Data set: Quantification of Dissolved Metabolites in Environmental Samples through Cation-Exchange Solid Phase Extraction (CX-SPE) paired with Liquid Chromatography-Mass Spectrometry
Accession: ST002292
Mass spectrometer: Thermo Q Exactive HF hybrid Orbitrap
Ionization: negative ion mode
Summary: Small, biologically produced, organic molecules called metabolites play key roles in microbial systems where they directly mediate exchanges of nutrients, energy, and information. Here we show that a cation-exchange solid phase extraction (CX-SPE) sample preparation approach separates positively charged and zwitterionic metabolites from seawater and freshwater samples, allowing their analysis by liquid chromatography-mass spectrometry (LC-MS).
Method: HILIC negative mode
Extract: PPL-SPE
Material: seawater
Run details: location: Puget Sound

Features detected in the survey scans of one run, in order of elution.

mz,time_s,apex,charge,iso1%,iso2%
212.235,363,4.1e4,-,-,-
94.931,364,5.6e4,-,-,-
66.009,366,3.2e5,-,-,-
108.019,366,2.1e5,-,-,-
110.043,366,1.1e5,-,-,-
195.066,370,4.7e4,-,-,-
117.055,371,6.6e4,-,-,-
115.050,371,4.0e4,-,-,-
136.942,374,4.1e4,-,-,-
61.027,375,7.0e4,-,-,-
212.016,376,6.1e4,-,-,-
99.044,377,5.3e4,-,-,-
170.081,377,4.8e4,-,-,-
204.071,377,4.0e4,-,-,-
229.084,378,5.1e4,-,-,-
144.056,378,1.9e5,-,-,-
93.008,378,1.6e5,-,-,-
89.013,378,1.4e5,-,-,-
210.078,378,9.4e4,-,-,-
156.056,378,7.5e4,-,-,-
117.045,378,6.4e4,-,-,-
241.084,378,5.1e4,-,-,-
131.043,378,4.8e4,-,-,-
158.035,378,4.4e4,-,-,-
61.115,379,1.8e5,-,-,-
210.072,379,4.8e4,-,-,-
226.010,379,4.2e4,-,-,-
167.053,380,1.2e5,-,-,-
227.105,380,1.2e5,-,-,-
224.013,380,1.1e5,-,-,-
293.176,381,1.2e5,-,-,-
151.039,381,4.0e4,-,-,-
339.200,382,1.3e5,-,-,-
196.064,382,9.3e4,-,-,-
228.070,382,5.0e4,-,-,-
232.084,382,4.3e4,-,-,-
310.130,383,4.3e4,-,-,-
237.089,385,6.2e4,-,-,-
200.057,385,5.5e4,-,-,-
151.050,385,4.9e4,-,-,-
189.066,385,4.3e4,-,-,-
170.046,387,4.2e4,-,-,-
216.089,388,1.1e5,-,-,-
179.057,388,4.8e4,-,-,-
94.962,388,4.7e4,-,-,-
185.154,388,4.4e4,-,-,-
178.061,388,4.4e4,-,-,-
167.053,390,1.3e5,-,-,-
122.035,391,3.4e5,-,-,-
138.066,391,3.0e5,-,-,-
66.009,391,2.9e5,-,-,-
95.024,391,2.8e5,-,-,-
175.062,391,2.6e5,-,-,-
189.077,391,2.1e5,-,-,-
173.083,391,2.1e5,-,-,-
108.019,391,1.9e5,-,-,-
200.094,391,1.3e5,-,-,-
160.062,391,1.3e5,-,-,-
107.037,391,1.1e5,-,-,-
135.030,391,8.9e4,-,-,-
158.046,391,8.6e4,-,-,-
223.073,391,5.9e4,-,-,-
61.036,391,5.4e4,-,-,-
149.082,391,5.4e4,-,-,-
176.082,391,5.1e4,-,-,-
255.100,391,5.1e4,-,-,-
137.071,391,4.9e4,-,-,-
181.051,391,4.8e4,-,-,-
226.085,391,4.0e4,-,-,-
218.068,393,5.8e4,-,-,-
136.862,393,4.2e4,-,-,-
257.939,393,4.0e4,-,-,-
61.998,394,7.5e4,-,-,-
109.941,395,4.0e4,-,-,-
256.086,397,1.8e5,-,-,-
61.027,397,7.8e4,-,-,-
212.132,398,6.5e4,-,-,-
241.072,398,4.9e4,-,-,-
181.061,398,4.5e4,-,-,-
351.145,398,4.1e4,-,-,-
167.053,399,1.1e5,-,-,-
328.046,399,8.7e4,-,-,-
204.071,399,4.7e4,-,-,-
299.114,399,4.6e4,-,-,-
78.973,400,5.8e4,-,-,-
195.066,400,4.4e4,-,-,-
190.055,401,5.0e4,-,-,-
205.061,401,4.5e4,-,-,-
94.997,402,5.1e4,-,-,-
137.046,402,4.9e4,-,-,-
211.097,402,4.5e4,-,-,-
241.217,402,4.0e4,-,-,-
61.036,403,5.6e4,-,-,-
93.045,403,5.2e4,-,-,-
146.054,403,4.1e4,-,-,-
130.086,404,2.0e5,-,-,-
212.018,404,6.5e4,-,-,-
61.003,404,6.1e4,-,-,-
169.052,404,5.7e4,-,-,-
215.056,404,4.6e4,-,-,-
167.053,405,1.5e5,-,-,-
160.051,405,1.1e5,-,-,-
135.030,405,9.0e4,-,-,-
123.067,405,8.3e4,-,-,-
133.065,405,5.8e4,-,-,-
90.009,406,1.8e5,-,-,-
116.024,406,1.1e5,-,-,-
162.078,406,1.0e5,-,-,-
134.059,406,5.1e4,-,-,-
103.039,406,4.8e4,-,-,-
142.040,407,7.4e4,-,-,-
310.130,407,4.1e4,-,-,-
128.034,408,2.4e5,-,-,-
227.092,408,1.7e5,-,-,-
94.962,408,4.9e4,-,-,-
327.109,408,4.3e4,-,-,-
61.115,410,1.6e5,-,-,-
196.074,410,5.3e4,-,-,-
95.984,410,4.9e4,-,-,-
209.082,410,4.8e4,-,-,-
355.098,411,1.0e5,-,-,-
61.027,411,8.3e4,-,-,-
239.093,411,4.9e4,-,-,-
196.056,411,4.7e4,-,-,-
211.073,411,4.2e4,-,-,-
137.046,411,4.1e4,-,-,-
157.011,412,4.9e4,-,-,-
326.188,412,4.2e4,-,-,-
471.943,413,7.4e4,-,-,-
211.061,413,5.5e4,-,-,-
157.086,413,5.3e4,-,-,-
211.912,413,4.8e4,-,-,-
300.980,413,4.7e4,-,-,-
108.019,414,1.3e5,-,-,-
61.017,414,9.6e4,-,-,-
151.062,414,7.7e4,-,-,-
167.053,415,1.2e5,-,-,-
229.072,416,4.1e4,-,-,-
61.027,418,6.0e4,-,-,-
227.100,418,4.6e4,-,-,-
209.934,422,5.8e4,-,-,-
116.034,422,4.2e4,-,-,-
299.114,423,4.2e4,-,-,-
116.024,427,8.7e4,-,-,-
95.984,427,4.7e4,-,-,-
167.836,427,4.6e4,-,-,-
100.960,427,4.4e4,-,-,-
131.035,427,2.9e5,-,-,-
122.035,427,2.4e5,-,-,-
108.019,427,1.4e5,-,-,-
160.062,427,8.4e4,-,-,-
76.987,427,7.4e4,-,-,-
63.999,427,6.9e4,-,-,-
199.073,427,5.1e4,-,-,-
94.040,427,5.0e4,-,-,-
92.032,427,4.5e4,-,-,-
310.130,427,4.3e4,-,-,-
61.017,429,2.6e5,-,-,-
202.073,429,1.1e5,-,-,-
148.062,429,6.7e4,-,-,-
420.170,429,5.7e4,-,-,-
193.073,429,5.4e4,-,-,-
144.066,429,5.3e4,-,-,-
189.066,429,5.3e4,-,-,-
174.067,429,5.3e4,-,-,-
193.050,429,4.2e4,-,-,-
242.104,429,4.0e4,-,-,-
131.083,430,1.8e5,-,-,-
89.013,430,9.2e4,-,-,-
204.071,430,4.7e4,-,-,-
243.100,430,4.2e4,-,-,-
237.089,430,4.1e4,-,-,-
114.935,431,2.9e5,-,-,-
61.115,431,1.8e5,-,-,-
295.119,432,4.3e4,-,-,-
137.023,433,5.3e4,-,-,-
190.055,433,4.7e4,-,-,-
136.936,433,4.5e4,-,-,-
351.109,433,4.2e4,-,-,-
135.067,436,1.4e5,-,-,-
134.071,436,1.1e5,-,-,-
123.067,436,8.0e4,-,-,-
163.062,437,2.9e5,-,-,-
122.035,437,2.2e5,-,-,-
149.046,437,1.1e5,-,-,-
160.051,437,9.0e4,-,-,-
200.057,437,6.5e4,-,-,-
71.013,437,6.2e4,-,-,-
109.051,437,5.5e4,-,-,-
230.105,437,5.4e4,-,-,-
61.005,437,5.3e4,-,-,-
196.074,437,4.1e4,-,-,-
87.019,438,4.2e4,-,-,-
61.036,439,5.4e4,-,-,-
369.119,439,4.6e4,-,-,-
287.912,439,4.0e4,-,-,-
197.063,440,5.1e4,-,-,-
94.962,440,4.5e4,-,-,-
170.101,441,6.5e4,-,-,-
61.115,442,1.4e5,-,-,-
123.901,443,1.0e5,-,-,-
288.909,443,7.5e4,-,-,-
167.034,443,4.7e4,-,-,-
118.050,443,4.3e4,-,-,-
299.114,443,4.2e4,-,-,-
61.018,444,9.6e4,-,-,-
194.905,444,7.7e4,-,-,-
61.027,444,7.3e4,-,-,-
184.109,444,6.7e4,-,-,-
100.052,444,5.1e4,-,-,-
139.975,444,4.2e4,-,-,-
203.064,444,4.0e4,-,-,-
323.114,445,4.6e4,-,-,-
257.939,446,8.1e4,-,-,-
188.939,446,5.8e4,-,-,-
116.958,446,4.5e4,-,-,-
287.912,446,4.0e4,-,-,-
95.024,448,2.1e5,-,-,-
76.987,448,8.8e4,-,-,-
117.091,449,5.3e4,-,-,-
189.066,449,4.6e4,-,-,-
272.019,450,1.1e5,-,-,-
61.003,450,5.7e4,-,-,-
95.984,450,5.5e4,-,-,-
560.876,450,4.9e4,-,-,-
348.869,450,4.2e4,-,-,-
182.076,451,4.0e4,-,-,-
134.972,452,5.1e4,-,-,-
61.017,453,3.0e5,-,-,-
214.081,454,2.5e5,-,-,-
94.962,454,5.2e4,-,-,-
226.010,454,4.2e4,-,-,-
157.011,454,4.0e4,-,-,-
243.124,454,4.0e4,-,-,-
250.037,455,1.8e5,-,-,-
167.053,455,1.5e5,-,-,-
312.011,455,5.7e4,-,-,-
136.990,456,7.2e4,-,-,-
421.169,456,5.0e4,-,-,-
170.081,456,4.0e4,-,-,-
111.055,457,3.5e5,-,-,-
125.035,457,3.4e5,-,-,-
193.073,457,3.4e5,-,-,-
181.051,457,3.2e5,-,-,-
267.100,457,3.2e5,-,-,-
238.108,457,3.1e5,-,-,-
111.019,457,3.1e5,-,-,-
139.050,457,3.1e5,-,-,-
152.046,457,3.1e5,-,-,-
249.970,457,3.0e5,-,-,-
117.045,457,3.0e5,-,-,-
191.057,457,3.0e5,-,-,-
187.098,457,3.0e5,-,-,-
79.956,457,3.0e5,-,-,-
240.089,457,2.9e5,-,-,-
67.029,457,2.9e5,-,-,-
176.057,457,2.9e5,-,-,-
190.062,457,2.8e5,-,-,-
151.050,457,2.7e5,-,-,-
127.050,457,2.7e5,-,-,-
137.046,457,2.6e5,-,-,-
253.084,457,2.6e5,-,-,-
199.098,457,2.6e5,-,-,-
95.060,457,2.6e5,-,-,-
242.176,457,2.5e5,-,-,-
84.019,457,2.4e5,-,-,-
112.040,457,2.4e5,-,-,-
122.071,457,2.4e5,-,-,-
150.030,457,2.4e5,-,-,-
94.029,457,2.4e5,-,-,-
119.035,457,2.4e5,-,-,-
176.093,457,2.4e5,-,-,-
72.992,457,2.3e5,-,-,-
176.046,457,2.3e5,-,-,-
187.073,457,2.2e5,-,-,-
123.066,457,2.2e5,-,-,-
203.057,457,2.2e5,-,-,-
154.061,457,2.2e5,-,-,-
113.035,457,2.2e5,-,-,-
141.066,457,2.2e5,-,-,-
180.077,457,2.1e5,-,-,-
232.084,457,2.1e5,-,-,-
235.121,457,2.1e5,-,-,-
98.035,457,2.1e5,-,-,-
244.084,457,2.1e5,-,-,-
140.045,457,2.1e5,-,-,-
96.008,457,2.0e5,-,-,-
138.030,457,2.0e5,-,-,-
177.041,457,2.0e5,-,-,-
114.019,457,2.0e5,-,-,-
110.024,457,1.9e5,-,-,-
218.068,457,1.9e5,-,-,-
123.019,457,1.8e5,-,-,-
149.071,457,1.8e5,-,-,-
137.071,457,1.8e5,-,-,-
93.045,457,1.8e5,-,-,-
126.030,457,1.7e5,-,-,-
239.140,457,1.7e5,-,-,-
94.004,457,1.6e5,-,-,-
346.872,457,1.6e5,-,-,-
209.083,457,1.5e5,-,-,-
69.008,457,1.5e5,-,-,-
211.098,457,1.4e5,-,-,-
129.060,457,1.4e5,-,-,-
229.073,457,1.4e5,-,-,-
228.070,457,1.3e5,-,-,-
88.003,457,1.3e5,-,-,-
168.077,457,1.3e5,-,-,-
126.904,457,1.3e5,-,-,-
93.019,457,1.3e5,-,-,-
211.062,457,1.2e5,-,-,-
79.029,457,1.2e5,-,-,-
178.054,457,1.1e5,-,-,-
125.071,457,1.1e5,-,-,-
99.055,457,1.0e5,-,-,-
215.057,457,1.0e5,-,-,-
229.108,457,9.9e4,-,-,-
239.093,457,9.5e4,-,-,-
165.041,457,9.3e4,-,-,-
100.003,457,9.3e4,-,-,-
115.050,457,8.9e4,-,-,-
96.044,457,8.8e4,-,-,-
125.899,458,4.9e4,-,-,-
101.034,458,4.3e4,-,-,-
292.892,458,4.3e4,-,-,-
107.037,458,7.8e4,-,-,-
258.921,458,4.3e4,-,-,-
76.003,459,4.8e4,-,-,-
395.135,459,4.6e4,-,-,-
134.059,459,4.4e4,-,-,-
234.921,459,4.0e4,-,-,-
173.957,460,2.0e5,-,-,-
286.912,460,1.7e5,-,-,-
174.954,460,1.3e5,-,-,-
471.943,460,8.6e4,-,-,-
339.905,460,6.2e4,-,-,-
162.959,460,5.7e4,-,-,-
325.129,460,5.5e4,-,-,-
337.130,460,4.3e4,-,-,-
122.966,461,1.5e5,-,-,-
155.946,461,8.8e4,-,-,-
174.961,461,4.7e4,-,-,-
210.931,462,1.7e5,-,-,-
164.035,462,7.3e4,-,-,-
78.973,462,5.0e4,-,-,-
283.119,462,4.9e4,-,-,-
232.924,463,2.7e5,-,-,-
194.939,463,7.4e4,-,-,-
156.943,463,5.9e4,-,-,-
197.063,463,4.5e4,-,-,-
61.115,465,1.7e5,-,-,-
193.073,465,4.5e4,-,-,-
127.075,465,4.3e4,-,-,-
255.087,465,4.3e4,-,-,-
310.902,465,4.0e4,-,-,-
346.805,466,6.4e4,-,-,-
329.125,466,4.3e4,-,-,-
141.001,467,1.3e5,-,-,-
178.815,467,5.6e4,-,-,-
281.103,467,4.5e4,-,-,-
80.011,468,2.0e5,-,-,-
259.731,468,5.9e4,-,-,-
113.023,468,5.7e4,-,-,-
176.817,468,4.6e4,-,-,-
257.734,469,5.9e4,-,-,-
123.019,469,5.8e4,-,-,-
211.912,469,4.5e4,-,-,-
214.081,470,2.1e5,-,-,-
61.017,470,1.7e5,-,-,-
257.239,470,5.1e4,-,-,-
420.170,470,4.8e4,-,-,-
199.073,470,4.0e4,-,-,-
174.067,471,5.2e4,-,-,-
141.000,473,1.5e5,-,-,-
273.099,473,4.6e4,-,-,-
299.685,474,1.3e5,-,-,-
288.058,474,7.6e4,-,-,-
78.972,474,5.4e4,-,-,-
79.956,475,1.8e5,-,-,-
61.027,475,8.7e4,-,-,-
212.133,475,7.1e4,-,-,-
267.074,475,5.1e4,-,-,-
255.882,475,1.5e5,-,-,-
253.884,475,1.3e5,-,-,-
322.839,475,8.0e4,-,-,-
157.011,475,6.1e4,-,-,-
257.103,475,5.1e4,-,-,-
351.145,475,5.1e4,-,-,-
320.841,475,4.5e4,-,-,-
184.822,477,3.3e5,-,-,-
305.679,477,2.9e5,-,-,-
354.878,477,2.1e5,-,-,-
360.872,477,2.0e5,-,-,-
162.840,477,2.0e5,-,-,-
167.053,477,1.5e5,-,-,-
392.820,477,9.3e4,-,-,-
325.093,477,8.9e4,-,-,-
267.963,477,8.7e4,-,-,-
376.867,477,8.3e4,-,-,-
313.093,477,7.6e4,-,-,-
